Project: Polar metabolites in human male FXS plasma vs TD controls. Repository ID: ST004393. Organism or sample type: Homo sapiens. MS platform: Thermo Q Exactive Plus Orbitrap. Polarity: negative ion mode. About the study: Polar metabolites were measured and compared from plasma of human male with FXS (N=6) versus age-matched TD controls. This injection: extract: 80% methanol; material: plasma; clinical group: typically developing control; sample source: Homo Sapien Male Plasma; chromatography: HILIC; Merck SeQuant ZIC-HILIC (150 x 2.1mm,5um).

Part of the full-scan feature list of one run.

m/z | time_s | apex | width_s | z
279.233 | 114 | 2.9e7 | 10 | 1
367.158 | 114 | 7.4e6 | 8 | 1
253.217 | 114 | 6.5e6 | 10 | 1
369.174 | 114 | 6.1e6 | 9 | 1
277.217 | 114 | 5.3e6 | 10 | -
269.212 | 114 | 4.4e6 | 10 | 2
445.332 | 114 | 4.2e6 | 11 | 1
268.204 | 114 | 3.2e6 | 10 | 2
447.349 | 114 | 2.7e6 | 12 | 1
519.406 | 114 | 2.0e6 | 11 | 1
517.390 | 114 | 1.9e6 | 12 | 1
491.375 | 114 | 1.7e6 | 11 | 1
241.217 | 114 | 1.6e6 | 9 | -
247.199 | 114 | 1.6e6 | 10 | -
521.422 | 114 | 1.5e6 | 12 | 1
269.249 | 114 | 1.4e6 | 10 | -
597.501 | 114 | 9.0e5 | 14 | 1
537.416 | 115 | 4.1e6 | 11 | 1
233.183 | 115 | 4.0e6 | 10 | 2
465.359 | 115 | 3.4e6 | 11 | 1
232.175 | 115 | 2.3e6 | 10 | 2
842.556 | 115 | 2.3e6 | 14 | 1
231.167 | 115 | 1.6e6 | 10 | 2
397.205 | 115 | 1.3e6 | 9 | 1
267.197 | 115 | 1.0e6 | 10 | 2
509.385 | 115 | 9.0e5 | 12 | -
467.374 | 115 | 5.0e6 | 11 | 1
511.401 | 115 | 1.6e6 | 12 | 1
425.364 | 115 | 1.6e6 | 11 | 1
271.228 | 115 | 1.1e6 | 10 | 1
485.386 | 115 | 8.5e5 | 11 | -
227.201 | 116 | 8.6e6 | 10 | 1
818.557 | 116 | 4.0e6 | 14 | 1
463.343 | 116 | 2.9e6 | 12 | 1
225.186 | 116 | 2.7e6 | 10 | -
248.080 | 116 | 2.6e6 | 10 | 2
223.170 | 116 | 2.5e6 | 11 | -
483.370 | 116 | 1.6e6 | 11 | 1
211.024 | 116 | 1.5e6 | 8 | -
437.327 | 116 | 1.3e6 | 11 | 1
535.401 | 116 | 1.2e6 | 11 | 1
489.359 | 116 | 1.2e6 | 11 | -
481.354 | 116 | 1.1e6 | 14 | -
291.125 | 116 | 2.8e6 | 10 | 2
461.328 | 116 | 9.7e5 | 12 | 1
374.245 | 118 | 1.4e6 | 9 | 1
439.343 | 118 | 1.3e6 | 13 | 1
241.181 | 118 | 1.0e6 | 12 | 2
371.190 | 118 | 9.6e5 | 9 | 1
199.170 | 119 | 5.6e6 | 10 | 1
83.024 | 119 | 3.9e6 | 31 | -
391.286 | 119 | 1.1e6 | 12 | 1
238.077 | 119 | 1.1e6 | 9 | 2
131.035 | 119 | 9.6e5 | 4 | -
197.154 | 120 | 1.1e6 | 10 | -
365.270 | 121 | 1.2e6 | 10 | 1
255.631 | 122 | 1.6e6 | 9 | 2
171.138 | 123 | 9.7e6 | 9 | 1
169.122 | 123 | 3.7e6 | 10 | 1
183.138 | 123 | 9.2e5 | 10 | -
524.279 | 125 | 9.0e5 | 9 | 1
157.122 | 126 | 2.0e6 | 11 | 1
245.049 | 126 | 4.7e6 | 7 | 1
500.279 | 126 | 2.8e6 | 9 | 1
584.357 | 128 | 7.3e6 | 11 | 1
476.279 | 128 | 4.3e6 | 9 | 1
437.268 | 128 | 2.8e6 | 11 | 1
478.295 | 128 | 2.5e6 | 10 | 1
480.310 | 128 | 1.1e6 | 13 | 1
606.342 | 128 | 1.0e6 | 11 | 1
143.107 | 129 | 6.7e6 | 4 | -
131.035 | 129 | 1.3e6 | 6 | -
225.069 | 129 | 1.3e6 | 10 | 2
157.051 | 129 | 1.3e6 | 13 | -
122.035 | 129 | 1.1e6 | 7 | -
107.043 | 129 | 8.7e5 | 16 | -
604.326 | 129 | 3.2e6 | 11 | 1
459.252 | 129 | 1.7e6 | 12 | -
457.236 | 129 | 1.0e6 | 11 | 1
452.279 | 129 | 9.9e5 | 10 | 1
582.342 | 131 | 7.0e6 | 12 | 1
224.061 | 131 | 3.0e6 | 13 | 2
580.326 | 132 | 2.1e7 | 11 | 1
433.236 | 132 | 8.0e6 | 11 | 1
134.046 | 132 | 4.6e6 | 30 | -
435.252 | 132 | 4.3e6 | 12 | 1
203.001 | 132 | 1.3e6 | 10 | -
144.110 | 132 | 9.7e5 | 8 | -
152.995 | 132 | 8.7e5 | 11 | -
409.236 | 132 | 1.1e7 | 11 | 1
518.326 | 132 | 1.2e6 | 11 | 1
155.107 | 133 | 2.8e6 | 10 | 2
494.326 | 133 | 1.6e6 | 11 | 1
556.326 | 133 | 2.6e7 | 11 | 1
311.223 | 133 | 3.2e6 | 10 | 1
481.046 | 133 | 9.2e5 | 12 | 1
187.006 | 135 | 1.3e8 | 10 | 1
107.049 | 135 | 2.7e6 | 10 | 1
188.006 | 135 | 8.9e5 | 8 | -
153.018 | 136 | 3.9e6 | 7 | 1
291.125 | 136 | 1.3e6 | 11 | 2
215.001 | 139 | 1.0e6 | 10 | 1
448.307 | 139 | 2.7e6 | 9 | 1
391.286 | 140 | 1.8e6 | 9 | 1
287.023 | 140 | 1.2e6 | 10 | 1
391.177 | 141 | 9.4e5 | 9 | 1
263.628 | 143 | 2.2e6 | 7 | 2
129.055 | 145 | 1.8e7 | 9 | 1
253.108 | 145 | 4.5e6 | 5 | 2
171.138 | 145 | 3.0e6 | 7 | 1
285.126 | 145 | 8.6e5 | 6 | 1
377.161 | 145 | 8.5e5 | 6 | 1
267.124 | 145 | 4.8e6 | 6 | 1
507.224 | 145 | 3.8e6 | 6 | 1
203.001 | 146 | 2.6e6 | 11 | 1
115.075 | 146 | 1.8e6 | 9 | -
164.890 | 149 | 1.9e6 | 11 | -
116.906 | 150 | 1.7e7 | 11 | 1
172.990 | 150 | 1.3e7 | 10 | 1
120.900 | 150 | 6.4e6 | 11 | 1
160.896 | 150 | 5.0e6 | 11 | 1
131.035 | 150 | 1.2e6 | 9 | -
333.207 | 152 | 1.0e6 | 24 | -
135.044 | 153 | 9.7e5 | 21 | -
134.046 | 155 | 5.4e6 | 23 | -
128.034 | 155 | 8.8e5 | 74 | -
131.035 | 159 | 1.4e6 | 7 | -
172.957 | 160 | 3.0e6 | 33 | -
94.979 | 165 | 8.9e6 | 7 | -
173.986 | 165 | 4.7e6 | 10 | 1
91.021 | 165 | 3.8e6 | 17 | -
179.057 | 166 | 3.0e6 | 7 | -
91.029 | 166 | 1.2e6 | 10 | -
131.035 | 166 | 8.7e5 | 6 | -
188.986 | 170 | 2.6e7 | 10 | 1
179.057 | 170 | 3.1e6 | 11 | 1
115.039 | 170 | 1.6e6 | 22 | -
109.028 | 170 | 1.2e6 | 10 | 1
131.035 | 172 | 1.1e6 | 6 | -
178.050 | 179 | 1.6e7 | 26 | -
134.060 | 179 | 1.2e6 | 26 | 1
131.035 | 179 | 9.9e5 | 9 | -
187.006 | 182 | 7.6e6 | 6 | -
118.903 | 182 | 1.9e6 | 6 | -
116.906 | 182 | 1.9e6 | 6 | -
248.973 | 182 | 1.3e6 | 166 | -
109.039 | 183 | 3.2e6 | 49 | -
91.029 | 183 | 2.0e6 | 14 | 1
186.078 | 183 | 1.0e6 | 52 | -
150.066 | 183 | 9.8e5 | 23 | -
82.040 | 183 | 9.1e5 | 23 | -
179.053 | 185 | 1.4e6 | 24 | -
263.104 | 185 | 1.4e6 | 36 | 1
135.011 | 188 | 1.9e6 | 13 | -
84.942 | 189 | 2.3e6 | 6 | -
131.035 | 189 | 1.6e6 | 16 | -
82.945 | 192 | 3.7e6 | 13 | -
204.981 | 192 | 1.2e6 | 11 | 1
126.935 | 193 | 9.3e6 | 13 | 1
130.929 | 193 | 1.1e6 | 13 | -
94.979 | 195 | 9.3e6 | 16 | -
134.046 | 195 | 4.5e6 | 16 | -
117.054 | 195 | 2.6e6 | 20 | 1
188.001 | 196 | 9.6e5 | 11 | -
182.012 | 199 | 2.6e6 | 16 | 1
131.035 | 203 | 1.3e6 | 9 | -
94.979 | 209 | 9.3e6 | 10 | -
172.957 | 213 | 4.1e6 | 39 | -
239.092 | 213 | 9.8e5 | 33 | 1
131.035 | 213 | 9.2e5 | 7 | -
94.979 | 216 | 9.2e6 | 4 | -
227.997 | 218 | 1.0e6 | 12 | 1
128.034 | 218 | 8.8e5 | 52 | -
106.040 | 219 | 1.5e7 | 22 | -
132.056 | 219 | 3.9e6 | 115 | 1
109.039 | 219 | 3.0e6 | 23 | -
91.029 | 219 | 1.9e6 | 47 | 1
131.035 | 219 | 1.7e6 | 12 | 1
120.056 | 219 | 1.5e6 | 59 | -
171.067 | 219 | 1.4e6 | 59 | 1
130.040 | 219 | 1.3e6 | 59 | -
122.035 | 219 | 1.3e6 | 16 | -
133.051 | 219 | 1.2e6 | 59 | -
159.067 | 219 | 1.1e6 | 27 | -
136.050 | 219 | 1.1e6 | 59 | -
90.008 | 219 | 9.1e5 | 165 | -
147.067 | 219 | 8.7e5 | 59 | -
137.035 | 219 | 8.7e5 | 24 | -
197.067 | 223 | 8.9e5 | 30 | 1
94.979 | 228 | 9.4e6 | 10 | -
212.002 | 229 | 2.6e7 | 13 | 1
134.046 | 233 | 4.3e6 | 6 | -
204.066 | 233 | 1.9e6 | 17 | 1
195.052 | 236 | 2.0e6 | 26 | -
131.035 | 238 | 1.5e6 | 11 | -
134.046 | 241 | 4.3e6 | 7 | -
106.040 | 242 | 1.3e7 | 22 | -
83.024 | 242 | 3.2e6 | 12 | -
109.039 | 242 | 3.0e6 | 23 | 1
121.051 | 242 | 1.6e6 | 39 | -
